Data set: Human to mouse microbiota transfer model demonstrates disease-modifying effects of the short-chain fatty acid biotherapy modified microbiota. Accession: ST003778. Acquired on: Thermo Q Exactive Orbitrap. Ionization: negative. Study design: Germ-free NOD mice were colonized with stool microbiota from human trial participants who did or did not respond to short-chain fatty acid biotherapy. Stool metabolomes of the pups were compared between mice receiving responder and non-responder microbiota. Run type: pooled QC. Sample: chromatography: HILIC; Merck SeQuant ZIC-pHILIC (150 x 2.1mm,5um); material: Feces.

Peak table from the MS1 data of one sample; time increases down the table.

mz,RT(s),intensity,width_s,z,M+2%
90.0609,416,4.8e4,4,-,-
832.5062,417,8.0e4,54,-,-
783.4976,418,5.6e4,33,-,-
791.5907,419,9.0e4,16,-,-
85.9994,419,6.5e4,77,-,-
91.2883,419,4.5e4,12,-,-
872.6613,420,4.8e4,25,-,-
87.6184,421,1.0e5,7,-,-
87.7299,423,5.0e4,8,-,-
267.2329,423,4.5e4,33,-,-
647.4640,424,1.0e5,133,-,-
648.4679,427,5.2e4,41,-,-
715.5135,428,1.5e5,33,-,-
834.5958,429,1.4e5,49,-,-
758.4981,429,9.2e4,46,-,-
91.2885,429,4.6e4,11,-,-
865.5700,430,8.2e4,52,-,-
222.1580,431,8.0e4,36,-,-
278.2206,432,4.4e4,68,-,-
887.6839,434,5.4e4,34,-,-
91.2878,434,4.6e4,6,-,-
87.6183,437,8.8e4,13,-,-
687.4931,437,5.8e4,19,-,-
832.5735,437,4.6e4,16,-,-
752.5524,437,4.5e4,43,-,-
97.0405,439,2.1e5,4,-,-
877.6923,439,1.1e5,47,-,-
198.0776,439,5.2e4,11,-,-
356.1711,440,8.8e4,62,-,-
277.1445,440,4.7e4,20,-,-
642.4838,441,7.8e4,9,-,-
861.6692,442,6.2e4,54,1,-
444.1986,442,5.0e4,49,-,-
876.6880,443,3.3e5,77,-,-
871.6562,443,1.1e5,46,1,-
901.6986,444,7.3e4,10,-,-
277.1808,445,6.6e4,28,-,-
889.6980,445,6.0e4,60,-,-
896.5965,445,5.0e4,27,-,-
96.9696,446,2.4e5,17,-,-
309.1714,446,9.9e4,38,-,-
777.5728,447,1.6e5,43,1,-
213.1858,447,5.1e4,26,-,-
236.1049,448,3.3e5,47,-,-
765.5762,448,2.9e5,28,-,-
235.1210,448,2.4e5,47,-,-
144.1109,448,9.3e4,21,-,-
382.2062,448,5.5e4,32,-,-
112.0402,448,4.9e4,13,-,-
133.0656,448,4.6e4,28,-,-
94.2914,448,4.8e4,8,-,-
143.0459,448,4.7e4,20,-,-
392.7602,449,1.0e5,16,-,-
180.0412,449,6.3e4,11,-,-
513.2881,449,4.8e4,7,-,-
97.0405,450,2.0e5,6,-,-
761.5458,450,1.7e5,17,-,-
96.9772,450,9.4e4,152,-,-
199.1338,450,7.9e4,20,-,-
95.0249,450,7.4e4,10,-,-
792.5995,450,6.9e4,21,-,-
114.0194,450,5.7e4,12,-,-
735.5284,451,3.9e5,21,1,-
393.7681,451,3.6e5,38,-,-
91.0299,451,2.3e5,6,-,-
111.0562,451,2.1e5,7,-,-
171.1388,451,2.0e5,32,-,-
220.1462,451,1.6e5,48,-,-
99.0198,451,1.5e5,18,-,-
213.0556,451,7.1e4,17,-,-
725.5058,451,5.4e4,28,-,-
129.0304,451,5.4e4,34,-,-
129.0192,451,5.3e4,43,-,-
87.7296,451,4.8e4,9,-,-
874.6730,452,4.0e5,65,-,-
157.1231,452,3.9e5,41,-,-
187.0618,452,3.4e5,6,-,-
238.1083,452,3.4e5,47,-,-
161.0460,452,3.4e5,4,-,-
110.0357,452,3.3e5,5,-,-
749.5437,452,3.1e5,25,-,-
135.0672,452,2.8e5,3,-,-
201.0774,452,2.6e5,4,-,-
108.0566,452,2.5e5,3,-,-
169.0507,452,2.4e5,13,-,-
117.0196,452,2.2e5,5,-,-
92.0252,452,2.1e5,6,-,-
197.0824,452,2.0e5,5,-,-
292.1914,452,1.4e5,55,-,-
108.0202,452,1.3e5,6,-,-
297.2434,452,1.2e5,32,-,-
653.4057,452,1.0e5,9,2,-
393.2620,452,8.0e4,7,-,-
127.0511,452,7.7e4,8,-,-
185.0455,452,7.3e4,6,-,-
119.0496,452,6.6e4,16,-,-
221.0816,453,4.0e5,32,-,-
177.0918,453,2.4e5,68,-,-
847.6550,453,2.4e5,59,-,-
791.5984,453,2.0e5,34,-,-
404.7603,453,1.3e5,12,2,-
860.6060,453,1.3e5,7,-,-
250.1446,453,1.1e5,13,-,-
184.0013,453,8.5e4,6,-,-
271.2276,453,6.5e4,29,-,-
211.1339,453,6.1e4,24,-,-
160.0766,453,5.6e4,14,-,-
87.0449,453,5.5e4,8,-,-
199.1701,454,3.9e5,44,-,-
239.1398,454,3.3e5,51,-,-
105.9357,454,2.1e5,19,-,-
666.4127,454,2.0e5,14,-,-
394.2697,454,1.9e5,43,-,-
654.4113,454,1.7e5,9,-,-
135.9707,454,1.6e5,19,-,-
150.0017,454,1.4e5,17,-,-
812.9662,454,1.4e5,6,-,-
269.1028,454,1.4e5,13,-,-
103.0147,454,4.5e4,44,-,-
205.8669,455,3.4e5,7,-,-
237.1129,455,1.6e5,7,-,-
265.1471,455,1.4e5,45,-,-
154.9422,455,1.3e5,12,-,-
156.9405,455,7.8e4,5,-,-
93.0343,455,7.1e4,10,-,-
212.8346,456,3.1e5,10,-,-
132.9292,456,3.0e5,9,-,-
765.5662,456,2.3e5,7,-,-
386.1813,456,1.7e5,13,-,-
761.5358,456,1.5e5,6,-,-
207.1498,456,1.0e5,6,-,-
91.1769,456,1.0e5,5,-,-
745.5003,456,7.4e4,11,-,-
162.9026,457,3.6e5,6,-,-
536.2911,457,3.1e5,13,-,-
164.8995,457,2.9e5,5,-,-
165.0554,457,2.3e5,26,-,-
127.0762,457,1.9e5,5,-,-
689.4576,457,1.7e5,5,-,-
249.0784,457,1.5e5,8,-,-
235.1700,457,1.4e5,46,-,-
216.8301,457,1.3e5,12,-,-
252.1352,457,1.3e5,5,-,-
181.9914,458,3.0e5,8,-,-
342.1395,458,2.4e5,5,-,-
531.2543,458,2.2e5,14,-,-
287.1608,458,1.6e5,6,-,-
234.0642,458,1.4e5,5,-,-
617.2337,458,1.2e5,5,-,-
242.2204,458,1.2e5,14,-,-
183.1022,458,1.2e5,5,-,-
187.1338,458,1.1e5,8,-,-
495.2917,458,1.1e5,4,-,-
214.8324,459,3.5e5,8,-,-
103.0398,459,3.1e5,7,-,-
700.4866,459,1.9e5,8,-,-
149.0605,459,1.8e5,5,-,-
169.0867,459,1.5e5,6,-,-
205.0503,459,9.5e4,6,-,-
127.8971,459,3.8e5,12,-,-
448.3065,459,3.8e5,5,-,-
157.0867,459,3.6e5,9,-,-
540.3297,459,3.6e5,6,-,-
316.1297,459,3.4e5,5,-,-
213.0767,459,2.8e5,5,-,-
568.3607,459,2.6e5,6,-,-
199.0975,459,2.5e5,5,-,-
580.3243,459,2.4e5,6,-,-
570.3769,459,2.3e5,8,-,-
611.4022,459,2.1e5,6,-,-
173.0450,459,2.1e5,7,-,-
533.2518,459,2.0e5,14,-,-
159.1024,459,1.8e5,7,-,-
619.2871,459,1.8e5,6,-,-
436.2822,459,1.8e5,4,-,-
223.1078,459,1.7e5,5,-,-
214.1445,459,1.7e5,5,-,-
224.0926,459,1.6e5,8,-,-
215.0926,459,1.4e5,8,-,-
488.2711,459,1.4e5,11,-,-
145.0868,459,1.1e5,12,-,-
223.7979,459,1.0e5,113,-,-
112.0402,459,9.1e4,9,-,-
92.0653,459,8.3e4,11,-,-
198.0770,460,4.0e5,4,-,-
143.0712,460,3.9e5,5,-,-
255.1131,460,3.8e5,5,-,-
438.2334,460,3.8e5,5,-,-
180.0664,460,3.8e5,6,-,-
431.2501,460,3.5e5,5,-,-
142.0508,460,3.5e5,6,-,-
542.3449,460,3.4e5,4,-,-
228.0874,460,3.2e5,5,-,-
182.0458,460,3.2e5,5,-,-
124.9912,460,3.1e5,4,-,-
143.0348,460,2.9e5,5,-,-
151.0398,460,2.9e5,5,-,-
525.3317,460,2.8e5,3,-,-
641.3127,460,2.6e5,4,-,-
265.1193,460,2.6e5,5,-,-
